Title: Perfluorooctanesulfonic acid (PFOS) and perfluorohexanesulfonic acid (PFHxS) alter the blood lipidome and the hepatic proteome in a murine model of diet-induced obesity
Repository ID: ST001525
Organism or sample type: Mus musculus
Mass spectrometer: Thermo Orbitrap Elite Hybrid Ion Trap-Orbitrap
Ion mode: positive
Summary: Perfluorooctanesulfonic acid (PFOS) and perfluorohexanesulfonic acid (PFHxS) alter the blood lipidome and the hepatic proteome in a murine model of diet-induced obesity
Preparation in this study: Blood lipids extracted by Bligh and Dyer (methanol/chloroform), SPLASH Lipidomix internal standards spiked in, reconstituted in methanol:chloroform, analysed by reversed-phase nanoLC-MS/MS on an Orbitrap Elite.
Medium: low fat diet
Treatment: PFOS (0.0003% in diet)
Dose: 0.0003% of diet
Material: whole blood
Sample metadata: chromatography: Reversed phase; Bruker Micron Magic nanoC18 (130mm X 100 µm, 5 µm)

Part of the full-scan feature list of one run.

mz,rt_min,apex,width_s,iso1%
432.885,22.97,7.0e3,27,-
428.891,22.97,4.3e3,27,-
454.867,22.97,2.2e3,31,-
392.288,22.97,1.4e3,18,-
499.275,23.05,3.9e4,18,22
666.390,23.05,2.0e4,18,31
391.194,23.05,1.8e4,18,-
560.327,23.05,1.7e4,22,28
455.249,23.05,1.1e4,18,-
671.345,23.05,1.1e4,22,29
372.100,23.05,1.0e4,89,-
375.199,23.05,7.5e3,18,-
516.301,23.05,7.0e3,22,-
649.364,23.05,6.8e3,22,-
503.246,23.05,3.9e3,95,-
459.220,23.05,2.7e3,117,-
415.194,23.05,2.0e3,36,-
474.291,23.12,2.9e4,22,38
935.502,23.12,7.0e3,22,46
930.547,23.12,6.4e3,27,42
694.412,23.12,5.3e3,13,-
530.215,23.12,5.1e3,36,48
547.234,23.12,4.6e3,22,57
782.445,23.12,2.9e3,95,-
413.161,23.12,2.6e3,18,-
760.401,23.12,2.1e3,59,-
372.105,23.12,2.0e3,22,-
569.314,23.20,3.2e4,18,22
525.288,23.20,3.2e4,22,-
351.200,23.20,2.4e4,13,-
547.332,23.20,1.7e4,18,23
503.306,23.20,1.6e4,18,-
476.238,23.20,1.5e4,22,42
359.713,23.20,1.5e4,13,-
359.183,23.20,1.1e4,13,-
564.359,23.20,8.0e3,18,-
357.236,23.20,7.1e3,18,-
520.333,23.20,5.4e3,22,-
737.417,23.20,5.2e3,99,38
476.306,23.20,2.7e3,57,-
